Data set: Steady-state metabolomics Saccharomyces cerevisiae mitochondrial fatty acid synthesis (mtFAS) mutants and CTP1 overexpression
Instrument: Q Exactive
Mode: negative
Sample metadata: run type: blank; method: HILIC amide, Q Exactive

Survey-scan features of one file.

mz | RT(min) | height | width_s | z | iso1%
293.127 | 4.20 | 1.8e6 | 2 | - | -
254.116 | 4.20 | 1.8e6 | 2 | - | -
292.131 | 4.20 | 1.6e6 | 3 | - | -
175.099 | 4.20 | 1.4e6 | 2 | - | -
238.110 | 4.20 | 1.4e6 | 3 | - | -
151.099 | 4.20 | 1.2e6 | 2 | - | -
307.142 | 4.20 | 1.0e6 | 4 | - | -
319.142 | 4.20 | 1.0e6 | 4 | - | -
268.132 | 4.20 | 9.8e5 | 2 | - | -
331.142 | 4.20 | 9.6e5 | 4 | - | -
82.030 | 4.21 | 4.1e6 | 2 | - | -
120.061 | 4.21 | 1.2e6 | 7 | - | -
90.013 | 4.22 | 1.1e6 | 4 | - | -
112.986 | 4.23 | 1.5e6 | 3 | - | -
115.921 | 4.23 | 1.1e6 | 3 | - | -
182.989 | 4.23 | 8.8e5 | 3 | - | -
134.895 | 4.24 | 3.6e6 | 1 | - | -
82.030 | 4.24 | 4.2e6 | 2 | - | -
82.030 | 4.27 | 4.1e6 | 3 | - | -
130.046 | 4.27 | 2.3e6 | 5 | - | -
102.010 | 4.28 | 2.5e6 | 4 | - | -
133.016 | 4.28 | 1.6e6 | 5 | - | -
103.018 | 4.28 | 1.2e6 | 3 | - | -
80.002 | 4.28 | 9.6e5 | 3 | - | -
119.049 | 4.29 | 1.5e6 | 3 | - | -
121.056 | 4.29 | 1.3e6 | 7 | - | -
92.029 | 4.30 | 9.7e5 | 3 | - | -
215.105 | 4.31 | 2.4e6 | 1 | - | -
253.121 | 4.31 | 2.0e6 | 2 | - | -
293.127 | 4.31 | 1.9e6 | 1 | - | -
305.127 | 4.31 | 1.6e6 | 1 | - | -
280.131 | 4.31 | 1.6e6 | 1 | - | -
317.127 | 4.31 | 1.5e6 | 4 | - | -
271.095 | 4.31 | 1.4e6 | 2 | - | -
186.067 | 4.31 | 1.4e6 | 3 | - | -
268.132 | 4.31 | 1.4e6 | 1 | - | -
256.095 | 4.31 | 1.2e6 | 5 | - | -
332.137 | 4.31 | 1.1e6 | 2 | - | -
266.079 | 4.31 | 1.1e6 | 11 | - | -
318.122 | 4.31 | 1.1e6 | 1 | - | -
283.095 | 4.31 | 1.0e6 | 3 | - | -
238.110 | 4.31 | 9.4e5 | 2 | - | -
227.094 | 4.31 | 9.3e5 | 3 | - | -
295.106 | 4.31 | 9.0e5 | 2 | - | -
134.895 | 4.33 | 2.0e6 | 2 | - | -
227.105 | 4.35 | 4.0e6 | 3 | - | -
81.046 | 4.35 | 2.5e6 | 4 | - | -
227.069 | 4.35 | 2.3e6 | 3 | - | -
279.111 | 4.35 | 1.8e6 | 3 | - | -
240.100 | 4.35 | 1.8e6 | 3 | - | -
160.071 | 4.35 | 1.7e6 | 3 | - | -
215.105 | 4.35 | 1.6e6 | 2 | - | -
226.093 | 4.35 | 1.5e6 | 3 | - | -
241.121 | 4.35 | 1.4e6 | 3 | - | -
276.100 | 4.35 | 1.4e6 | 3 | - | -
284.126 | 4.35 | 1.2e6 | 3 | - | -
256.084 | 4.35 | 1.1e6 | 2 | - | -
267.111 | 4.35 | 9.9e5 | 4 | - | -
214.110 | 4.35 | 1.8e6 | 3 | - | -
199.082 | 4.35 | 1.3e6 | 3 | - | -
120.061 | 4.35 | 1.2e6 | 7 | - | -
307.142 | 4.35 | 1.0e6 | 2 | - | -
167.036 | 4.36 | 2.6e6 | 1 | - | -
114.010 | 4.36 | 2.4e6 | 1 | - | -
154.041 | 4.36 | 2.1e6 | 2 | - | -
183.031 | 4.36 | 2.0e6 | 2 | - | -
197.047 | 4.36 | 1.9e6 | 3 | - | -
170.036 | 4.36 | 1.7e6 | 2 | - | -
224.058 | 4.36 | 1.5e6 | 3 | - | -
194.047 | 4.36 | 1.4e6 | 2 | - | -
184.052 | 4.36 | 1.4e6 | 1 | - | -
180.032 | 4.36 | 1.2e6 | 2 | - | -
213.053 | 4.36 | 1.1e6 | 4 | - | -
168.057 | 4.36 | 1.1e6 | 3 | - | -
147.020 | 4.36 | 9.6e5 | 2 | - | -
99.926 | 4.36 | 9.6e5 | 3 | - | -
210.042 | 4.36 | 9.5e5 | 3 | - | -
178.027 | 4.36 | 9.0e5 | 3 | - | -
81.046 | 4.37 | 2.7e6 | 1 | - | -
108.034 | 4.37 | 1.2e6 | 3 | - | -
121.056 | 4.38 | 1.5e6 | 3 | - | -
103.018 | 4.38 | 9.4e5 | 3 | - | -
162.079 | 4.40 | 4.1e6 | 19 | - | -
81.046 | 4.40 | 3.4e6 | 1 | - | -
135.068 | 4.40 | 3.2e6 | 6 | - | -
199.074 | 4.40 | 3.2e6 | 78 | - | -
131.041 | 4.40 | 2.7e6 | 2 | - | -
106.037 | 4.40 | 2.4e6 | 2 | - | -
151.063 | 4.40 | 1.7e6 | 6 | - | -
110.073 | 4.40 | 1.3e6 | 9 | - | -
149.083 | 4.40 | 1.2e6 | 8 | - | -
201.097 | 4.40 | 8.8e5 | 7 | - | -
134.895 | 4.41 | 4.3e6 | 1 | - | -
194.974 | 4.41 | 9.2e5 | 3 | - | -
270.111 | 4.41 | 1.5e6 | 3 | - | -
231.100 | 4.41 | 1.1e6 | 3 | - | -
163.099 | 4.41 | 8.9e5 | 8 | - | -
147.076 | 4.42 | 9.3e5 | 3 | - | -
254.116 | 4.42 | 1.8e6 | 3 | - | -
305.127 | 4.42 | 1.7e6 | 5 | - | -
187.099 | 4.42 | 1.5e6 | 3 | - | -
296.126 | 4.42 | 1.1e6 | 4 | - | -
307.142 | 4.42 | 8.7e5 | 4 | - | -
241.084 | 4.43 | 3.4e6 | 19 | - | -
264.100 | 4.43 | 3.3e6 | 6 | - | -
214.110 | 4.43 | 2.2e6 | 5 | - | -
291.111 | 4.43 | 2.1e6 | 2 | - | -
267.100 | 4.43 | 1.9e6 | 2 | - | -
279.111 | 4.43 | 1.7e6 | 5 | - | -
282.111 | 4.43 | 1.6e6 | 11 | - | -
250.085 | 4.43 | 1.6e6 | 3 | - | -
268.095 | 4.43 | 1.6e6 | 3 | - | -
253.121 | 4.43 | 1.5e6 | 6 | - | -
290.116 | 4.43 | 1.4e6 | 3 | - | -
263.105 | 4.43 | 1.4e6 | 7 | - | -
293.127 | 4.43 | 1.4e6 | 2 | - | -
236.094 | 4.43 | 1.3e6 | 2 | - | -
268.131 | 4.43 | 1.3e6 | 3 | - | -
332.137 | 4.43 | 1.3e6 | 4 | - | -
277.095 | 4.43 | 1.2e6 | 3 | - | -
281.116 | 4.43 | 1.2e6 | 5 | - | -
202.110 | 4.43 | 1.1e6 | 17 | - | -
254.105 | 4.43 | 1.0e6 | 6 | - | -
265.095 | 4.43 | 9.7e5 | 6 | - | -
292.095 | 4.43 | 9.5e5 | 2 | - | -
259.095 | 4.43 | 9.3e5 | 6 | - | -
318.122 | 4.43 | 9.3e5 | 4 | - | -
320.137 | 4.43 | 8.7e5 | 3 | - | -
106.038 | 4.45 | 4.1e6 | 1 | - | -
106.037 | 4.45 | 1.7e6 | 2 | - | -
280.131 | 4.46 | 1.4e6 | 2 | - | -
135.971 | 4.47 | 1.6e6 | 2 | - | -
114.937 | 4.47 | 1.4e6 | 2 | - | -
194.974 | 4.47 | 1.4e6 | 1 | - | -
93.013 | 4.48 | 9.3e5 | 18 | - | -
106.038 | 4.49 | 3.7e6 | 2 | - | -
120.061 | 4.51 | 1.2e6 | 10 | - | -
82.030 | 4.52 | 4.3e6 | 2 | - | -
92.029 | 4.52 | 1.1e6 | 7 | - | -
134.040 | 4.52 | 1.6e6 | 13 | - | -
266.116 | 4.53 | 4.0e6 | 5 | - | -
240.100 | 4.53 | 2.5e6 | 9 | - | -
195.068 | 4.53 | 2.5e6 | 23 | - | -
278.116 | 4.53 | 2.4e6 | 9 | - | -
232.084 | 4.53 | 1.8e6 | 11 | - | -
276.100 | 4.53 | 1.8e6 | 7 | - | -
319.142 | 4.53 | 1.5e6 | 2 | - | -
253.104 | 4.53 | 1.2e6 | 1 | - | -
160.088 | 4.53 | 1.1e6 | 9 | - | -
254.080 | 4.53 | 1.0e6 | 11 | - | -
209.083 | 4.53 | 9.1e5 | 14 | - | -
285.110 | 4.53 | 9.0e5 | 6 | - | -
82.030 | 4.53 | 4.3e6 | 2 | - | -
82.041 | 4.53 | 4.2e6 | 3 | - | -
103.018 | 4.55 | 9.7e5 | 4 | - | -
142.016 | 4.55 | 9.0e5 | 9 | - | -
98.036 | 4.56 | 1.1e6 | 3 | - | -
121.028 | 4.57 | 3.1e6 | 9 | - | -
121.056 | 4.57 | 1.6e6 | 6 | - | -
92.014 | 4.57 | 1.3e6 | 10 | - | -
81.046 | 4.59 | 3.0e6 | 24 | - | -
118.045 | 4.60 | 1.0e6 | 2 | - | -
97.005 | 4.61 | 2.5e6 | 2 | - | -
147.040 | 4.62 | 1.3e6 | 2 | - | -
106.005 | 4.62 | 1.1e6 | 9 | - | -
223.074 | 4.62 | 4.3e6 | 21 | - | -
146.056 | 4.62 | 3.1e6 | 15 | - | -
158.056 | 4.62 | 2.5e6 | 21 | - | -
197.058 | 4.62 | 2.4e6 | 9 | - | -
176.058 | 4.62 | 2.3e6 | 16 | - | -
94.005 | 4.62 | 2.0e6 | 2 | - | -
230.068 | 4.62 | 1.9e6 | 13 | - | -
187.082 | 4.62 | 1.9e6 | 38 | - | -
102.010 | 4.62 | 1.9e6 | 9 | - | -
226.085 | 4.62 | 1.8e6 | 14 | - | -
173.058 | 4.62 | 1.7e6 | 3 | - | -
235.074 | 4.62 | 1.6e6 | 8 | - | -
120.061 | 4.62 | 1.6e6 | 7 | - | -
145.016 | 4.62 | 1.6e6 | 3 | - | -
209.058 | 4.62 | 1.5e6 | 2 | - | -
134.056 | 4.62 | 1.3e6 | 12 | - | -
185.058 | 4.62 | 1.3e6 | 4 | - | -
156.032 | 4.62 | 1.3e6 | 2 | - | -
262.084 | 4.62 | 1.3e6 | 4 | - | -
266.079 | 4.62 | 1.1e6 | 2 | - | -
252.090 | 4.62 | 1.1e6 | 1 | - | -
224.069 | 4.62 | 9.7e5 | 3 | - | -
212.069 | 4.62 | 9.1e5 | 3 | - | -
103.018 | 4.64 | 1.3e6 | 8 | - | -
148.071 | 4.65 | 1.1e6 | 24 | - | -
134.040 | 4.65 | 1.2e6 | 3 | - | -
106.038 | 4.67 | 3.1e6 | 4 | - | -
106.036 | 4.67 | 1.4e6 | 2 | - | -
120.044 | 4.67 | 1.2e6 | 36 | - | -
106.048 | 4.68 | 1.2e6 | 2 | - | -
134.895 | 4.69 | 2.8e6 | 2 | - | -
106.038 | 4.71 | 2.5e6 | 2 | - | -
133.056 | 4.71 | 1.1e6 | 8 | - | -
255.233 | 4.75 | 1.2e6 | 3 | - | -
85.004 | 4.75 | 4.2e6 | 24 | - | -
112.986 | 4.75 | 1.5e6 | 2 | - | -
115.921 | 4.75 | 1.2e6 | 4 | - | -
142.016 | 4.76 | 9.4e5 | 2 | - | -
86.025 | 4.76 | 8.7e5 | 56 | - | -
118.045 | 4.77 | 9.0e5 | 4 | - | -
187.074 | 4.77 | 4.1e6 | 78 | - | -
91.034 | 4.79 | 1.7e6 | 5 | - | -
255.233 | 4.79 | 1.0e6 | 4 | - | -
121.056 | 4.80 | 2.0e6 | 5 | - | -
106.048 | 4.80 | 1.1e6 | 2 | - | -
294.111 | 4.82 | 1.3e6 | 3 | - | -
306.111 | 4.82 | 8.8e5 | 3 | - | -
130.046 | 4.82 | 2.4e6 | 43 | - | -
106.037 | 4.82 | 1.5e6 | 1 | - | -
82.041 | 4.83 | 4.0e6 | 2 | - | -
227.105 | 4.83 | 3.9e6 | 8 | - | -
188.094 | 4.83 | 3.9e6 | 18 | - | -
253.084 | 4.83 | 2.3e6 | 8 | - | -
257.116 | 4.83 | 1.7e6 | 10 | - | -
241.121 | 4.83 | 1.6e6 | 8 | - | -
151.099 | 4.83 | 1.1e6 | 5 | - | -
265.120 | 4.83 | 1.1e6 | 4 | - | -
124.015 | 4.84 | 2.1e6 | 3 | - | -
122.056 | 4.84 | 1.9e6 | 13 | - | -
103.018 | 4.84 | 1.5e6 | 1 | - | -
204.053 | 4.84 | 1.2e6 | 25 | - | -
118.045 | 4.84 | 8.6e5 | 3 | - | -
112.986 | 4.85 | 1.4e6 | 2 | - | -
115.921 | 4.85 | 1.3e6 | 2 | - | -
194.974 | 4.85 | 9.0e5 | 2 | - | -
97.005 | 4.86 | 2.6e6 | 4 | - | -
121.028 | 4.87 | 3.0e6 | 3 | - | -
119.045 | 4.87 | 1.9e6 | 12 | - | -
118.045 | 4.91 | 8.9e5 | 4 | - | -
82.030 | 4.92 | 4.1e6 | 2 | - | -
108.040 | 4.93 | 3.9e6 | 7 | - | -
131.041 | 4.93 | 3.6e6 | 2 | - | -
175.026 | 4.93 | 1.5e6 | 5 | - | -
135.040 | 4.95 | 1.2e6 | 3 | - | -
148.063 | 4.97 | 3.3e6 | 5 | - | -
81.046 | 4.97 | 3.0e6 | 8 | - | -
85.004 | 4.98 | 3.8e6 | 20 | - | -
118.045 | 4.99 | 8.7e5 | 2 | - | -
81.046 | 5.00 | 2.4e6 | 3 | - | -
106.038 | 5.01 | 4.0e6 | 1 | - | -
106.048 | 5.01 | 9.0e5 | 2 | - | -
121.028 | 5.01 | 3.1e6 | 2 | - | -
108.034 | 5.01 | 1.4e6 | 7 | - | -
106.038 | 5.03 | 3.4e6 | 1 | - | -
124.016 | 5.03 | 2.2e6 | 1 | - | -
103.018 | 5.03 | 1.2e6 | 2 | - | -
134.895 | 5.03 | 2.0e6 | 1 | - | -
82.030 | 5.05 | 4.0e6 | 4 | - | -
145.016 | 5.05 | 1.7e6 | 3 | - | -
92.029 | 5.05 | 1.3e6 | 1 | - | -
103.018 | 5.05 | 9.8e5 | 3 | - | -
106.048 | 5.05 | 9.0e5 | 2 | - | -
82.041 | 5.06 | 4.0e6 | 3 | - | -
134.895 | 5.06 | 2.3e6 | 1 | - | -
117.929 | 5.07 | 2.6e6 | 22 | - | -
91.034 | 5.07 | 1.3e6 | 8 | - | -
106.045 | 5.08 | 4.1e6 | 6 | - | -
80.002 | 5.09 | 9.4e5 | 4 | - | -
292.131 | 5.10 | 1.4e6 | 1 | - | -
242.116 | 5.10 | 9.1e5 | 8 | - | -
148.063 | 5.12 | 3.5e6 | 9 | - | -
81.046 | 5.12 | 3.1e6 | 8 | - | -
229.084 | 5.12 | 2.9e6 | 52 | - | -
254.116 | 5.12 | 1.7e6 | 2 | - | -
215.105 | 5.12 | 1.7e6 | 3 | - | -
303.111 | 5.12 | 1.7e6 | 2 | - | -
114.934 | 5.12 | 1.0e6 | 7 | - | -
285.110 | 5.12 | 1.0e6 | 5 | - | -
309.122 | 5.12 | 1.0e6 | 8 | - | -
321.121 | 5.12 | 9.0e5 | 10 | - | -
289.095 | 5.12 | 8.7e5 | 6 | - | -
269.116 | 5.12 | 1.5e6 | 3 | - | -
102.010 | 5.13 | 2.6e6 | 6 | - | -
173.066 | 5.13 | 2.1e6 | 8 | - | -
147.040 | 5.13 | 1.6e6 | 2 | - | -
108.034 | 5.13 | 1.5e6 | 2 | - | -
90.013 | 5.13 | 1.4e6 | 3 | - | -
101.000 | 5.13 | 1.3e6 | 2 | - | -
103.018 | 5.13 | 1.2e6 | 2 | - | -
97.005 | 5.15 | 3.8e6 | 2 | - | -
238.085 | 5.16 | 2.9e6 | 11 | - | -
279.111 | 5.16 | 2.1e6 | 5 | - | -
293.127 | 5.16 | 1.7e6 | 1 | - | -
242.068 | 5.16 | 1.2e6 | 7 | - | -
265.084 | 5.16 | 1.1e6 | 6 | - | -
330.122 | 5.16 | 9.9e5 | 4 | - | -
279.100 | 5.16 | 8.7e5 | 4 | - | -
82.030 | 5.18 | 4.1e6 | 3 | - | -
134.895 | 5.19 | 2.0e6 | 2 | - | -
268.132 | 5.19 | 9.0e5 | 7 | - | -
106.005 | 5.22 | 1.2e6 | 2 | - | -
106.048 | 5.22 | 1.1e6 | 4 | - | -
82.030 | 5.24 | 4.2e6 | 2 | - | -
134.895 | 5.25 | 2.3e6 | 2 | - | -
82.041 | 5.27 | 4.0e6 | 3 | - | -
131.041 | 5.28 | 3.4e6 | 1 | - | -
141.021 | 5.28 | 2.7e6 | 1 | - | -
145.016 | 5.28 | 1.6e6 | 6 | - | -
85.004 | 5.28 | 3.6e6 | 11 | - | -
97.005 | 5.28 | 2.7e6 | 5 | - | -
134.040 | 5.31 | 1.6e6 | 7 | - | -
121.028 | 5.31 | 3.1e6 | 2 | - | -
101.000 | 5.31 | 1.6e6 | 2 | - | -
124.015 | 5.31 | 1.5e6 | 2 | - | -
133.016 | 5.31 | 1.4e6 | 2 | - | -
103.018 | 5.31 | 1.2e6 | 2 | - | -
109.005 | 5.31 | 8.6e5 | 2 | - | -
148.063 | 5.34 | 3.3e6 | 29 | - | -
134.895 | 5.34 | 2.1e6 | 2 | - | -
81.046 | 5.35 | 2.8e6 | 24 | - | -
131.041 | 5.35 | 2.8e6 | 3 | - | -
176.066 | 5.35 | 1.0e6 | 8 | - | -
106.045 | 5.38 | 3.3e6 | 1 | - | -
97.005 | 5.38 | 2.5e6 | 4 | - | -
106.037 | 5.38 | 1.1e6 | 2 | - | -
103.018 | 5.38 | 9.9e5 | 5 | - | -
80.002 | 5.38 | 9.6e5 | 4 | - | -
271.095 | 5.39 | 1.3e6 | 2 | - | -
202.110 | 5.39 | 1.2e6 | 2 | - | -
268.131 | 5.39 | 1.1e6 | 2 | - | -
319.142 | 5.39 | 1.0e6 | 2 | - | -
297.110 | 5.39 | 9.1e5 | 6 | - | -
114.010 | 5.42 | 1.0e6 | 14 | - | -
82.030 | 5.44 | 4.3e6 | 4 | - | -
107.038 | 5.44 | 4.1e6 | 3 | - | -
118.045 | 5.44 | 1.1e6 | 3 | - | -
180.042 | 5.44 | 1.0e6 | 14 | - | -
115.921 | 5.44 | 9.2e5 | 14 | - | -
134.895 | 5.46 | 2.6e6 | 1 | - | -
112.986 | 5.46 | 1.1e6 | 4 | - | -
164.058 | 5.47 | 1.2e6 | 2 | - | -
218.068 | 5.47 | 1.7e6 | 4 | - | -
215.058 | 5.47 | 1.5e6 | 11 | - | -
303.111 | 5.47 | 1.1e6 | 2 | - | -
292.095 | 5.47 | 1.0e6 | 4 | - | -
92.029 | 5.48 | 9.4e5 | 6 | - | -
113.000 | 5.48 | 8.9e5 | 2 | - | -
97.005 | 5.48 | 3.0e6 | 3 | - | -
90.013 | 5.48 | 1.3e6 | 6 | - | -
103.018 | 5.49 | 1.2e6 | 3 | - | -
80.002 | 5.49 | 9.7e5 | 2 | - | -
121.056 | 5.49 | 1.4e6 | 3 | - | -
144.044 | 5.50 | 2.5e6 | 3 | - | -
201.042 | 5.52 | 1.1e6 | 3 | - | -
121.056 | 5.53 | 1.5e6 | 7 | - | -
108.021 | 5.54 | 4.1e6 | 10 | - | -
121.028 | 5.54 | 3.6e6 | 2 | - | -
131.041 | 5.54 | 3.5e6 | 3 | - | -
111.020 | 5.54 | 3.2e6 | 6 | - | -
97.005 | 5.54 | 3.0e6 | 4 | - | -
146.047 | 5.54 | 2.5e6 | 52 | - | -
103.018 | 5.54 | 1.2e6 | 1 | - | -
80.002 | 5.54 | 1.1e6 | 3 | - | -
168.032 | 5.54 | 9.5e5 | 14 | - | -
283.264 | 5.55 | 1.3e6 | 5 | - | -
118.045 | 5.56 | 8.7e5 | 3 | - | -
134.895 | 5.56 | 3.6e6 | 1 | - | -
82.041 | 5.58 | 3.8e6 | 1 | - | -
133.056 | 5.62 | 1.3e6 | 10 | - | -
134.895 | 5.63 | 3.5e6 | 2 | - | -
121.056 | 5.64 | 1.3e6 | 4 | - | -
148.063 | 5.67 | 2.2e6 | 16 | - | -
119.049 | 5.67 | 1.7e6 | 6 | - | -
130.046 | 5.67 | 2.5e6 | 29 | - | -
135.971 | 5.68 | 1.5e6 | 2 | - | -
112.986 | 5.68 | 1.2e6 | 3 | - | -
97.005 | 5.69 | 2.1e6 | 3 | - | -
103.018 | 5.69 | 1.2e6 | 1 | - | -
106.005 | 5.69 | 1.2e6 | 3 | - | -
106.049 | 5.69 | 1.1e6 | 6 | - | -
130.029 | 5.70 | 1.3e6 | 2 | - | -
133.016 | 5.70 | 1.3e6 | 2 | - | -
121.028 | 5.71 | 3.2e6 | 7 | - | -
124.015 | 5.71 | 2.4e6 | 2 | - | -
84.029 | 5.71 | 1.6e6 | 4 | - | -
103.018 | 5.71 | 1.2e6 | 1 | - | -
120.044 | 5.71 | 9.5e5 | 10 | - | -
81.046 | 5.72 | 3.2e6 | 3 | - | -
106.049 | 5.72 | 9.7e5 | 2 | - | -
92.034 | 5.73 | 1.3e6 | 18 | - | -
178.099 | 5.73 | 1.6e6 | 13 | - | -
201.097 | 5.73 | 9.2e5 | 11 | - | -
132.061 | 5.75 | 2.3e6 | 26 | - | -
106.037 | 5.75 | 2.0e6 | 2 | - | -
92.029 | 5.75 | 9.6e5 | 8 | - | -
106.046 | 5.76 | 1.2e6 | 2 | - | -
106.045 | 5.77 | 2.6e6 | 2 | - | -
124.056 | 5.78 | 1.0e6 | 6 | - | -
106.049 | 5.79 | 8.7e5 | 10 | - | -
217.109 | 5.79 | 1.1e6 | 13 | - | -
137.072 | 5.79 | 1.0e6 | 14 | - | -
197.083 | 5.79 | 2.8e6 | 17 | - | -
120.061 | 5.79 | 1.4e6 | 8 | - | -
141.067 | 5.79 | 8.8e5 | 18 | - | -
158.073 | 5.80 | 4.3e6 | 17 | - | -
